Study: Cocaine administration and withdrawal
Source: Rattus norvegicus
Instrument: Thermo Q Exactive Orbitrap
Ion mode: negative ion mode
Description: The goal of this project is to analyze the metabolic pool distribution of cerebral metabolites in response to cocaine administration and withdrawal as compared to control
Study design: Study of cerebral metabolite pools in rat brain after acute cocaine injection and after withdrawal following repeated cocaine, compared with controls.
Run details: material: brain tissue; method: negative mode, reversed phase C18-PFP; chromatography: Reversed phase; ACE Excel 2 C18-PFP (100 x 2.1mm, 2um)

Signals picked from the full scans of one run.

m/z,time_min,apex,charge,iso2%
766.1,2.09,1.7e4,-,-
129.0,2.09,1.2e4,-,-
455.3,2.09,1.2e4,-,-
502.2,2.09,1.1e4,-,-
571.1,2.09,7.1e3,1,-
310.2,2.09,7.0e3,-,-
486.3,2.09,6.2e3,1,-
395.2,2.10,1.3e4,-,-
434.2,2.10,1.0e4,1,-
267.2,2.10,7.1e3,-,-
221.1,2.11,1.1e4,-,-
446.2,2.11,7.0e3,-,-
583.9,2.11,6.9e3,-,-
488.1,2.11,6.9e3,-,-
220.1,2.11,6.8e3,-,-
363.1,2.12,4.0e4,1,11
399.1,2.12,2.8e4,1,-
314.1,2.12,8.3e3,-,-
727.0,2.12,7.2e3,-,-
864.0,2.12,1.7e4,1,-
537.2,2.12,1.5e4,-,-
728.0,2.12,1.4e4,1,-
236.1,2.12,1.2e4,-,-
867.1,2.12,6.9e3,1,-
653.0,2.13,2.6e4,1,14
260.1,2.13,2.4e4,1,-
539.0,2.13,2.3e4,-,-
677.3,2.13,1.0e4,1,-
675.2,2.13,1.0e4,1,-
538.2,2.13,8.6e3,-,-
164.1,2.13,8.3e3,-,-
348.1,2.13,8.1e3,-,-
424.1,2.13,8.0e3,1,-
652.3,2.13,6.2e3,-,-
843.5,2.13,6.1e3,-,-
576.3,2.14,3.4e4,1,-
288.2,2.14,2.2e4,-,-
708.2,2.14,6.4e3,-,-
544.9,2.15,4.0e4,-,-
845.1,2.15,2.0e4,-,-
874.4,2.15,1.0e4,-,-
897.1,2.15,7.7e3,1,-
705.1,2.15,6.3e3,-,-
932.9,2.15,6.3e3,1,-
617.2,2.15,6.1e3,-,-
645.0,2.15,2.9e4,-,-
737.3,2.15,1.3e4,-,-
810.7,2.15,1.2e4,-,-
736.3,2.15,1.1e4,-,-
699.2,2.15,7.5e3,-,-
744.1,2.15,7.3e3,-,-
935.1,2.15,6.5e3,-,-
772.6,2.16,4.1e4,-,-
943.9,2.16,4.1e4,1,19
598.0,2.16,2.5e4,-,-
392.1,2.16,2.5e4,1,-
774.0,2.16,2.2e4,-,-
454.1,2.16,2.2e4,-,-
751.2,2.16,1.3e4,-,-
241.2,2.16,1.2e4,-,-
794.9,2.16,1.1e4,-,-
748.8,2.16,8.6e3,-,-
372.2,2.16,8.5e3,-,-
402.1,2.16,6.4e3,-,-
603.3,2.16,6.0e3,-,-
700.0,2.16,5.7e3,-,-
796.0,2.17,3.1e4,1,-
798.1,2.17,1.8e4,1,-
394.2,2.17,1.2e4,-,-
604.1,2.17,1.1e4,-,-
858.2,2.17,8.3e3,-,-
342.3,2.17,7.6e3,-,-
691.2,2.17,7.4e3,-,-
983.2,2.17,6.7e3,-,-
608.3,2.17,5.9e3,-,-
692.2,2.17,5.9e3,1,-
254.0,2.18,3.0e4,-,-
727.0,2.18,2.6e4,-,-
253.1,2.18,2.5e4,-,-
650.5,2.18,2.4e4,-,-
730.9,2.18,2.4e4,-,-
647.5,2.18,2.3e4,-,-
438.3,2.18,2.0e4,-,-
596.2,2.18,2.0e4,-,-
686.4,2.18,1.9e4,1,-
588.2,2.18,1.7e4,1,-
860.3,2.18,1.7e4,-,-
657.7,2.18,1.5e4,-,-
720.0,2.18,1.1e4,-,-
169.1,2.18,1.1e4,-,-
688.3,2.18,1.1e4,-,-
587.2,2.18,1.0e4,-,-
670.6,2.18,1.0e4,-,-
278.2,2.18,1.0e4,-,-
747.1,2.18,9.2e3,-,-
315.2,2.18,7.9e3,-,-
578.2,2.18,7.6e3,-,-
457.2,2.18,7.3e3,-,-
256.1,2.18,6.9e3,-,-
523.2,2.18,6.2e3,-,-
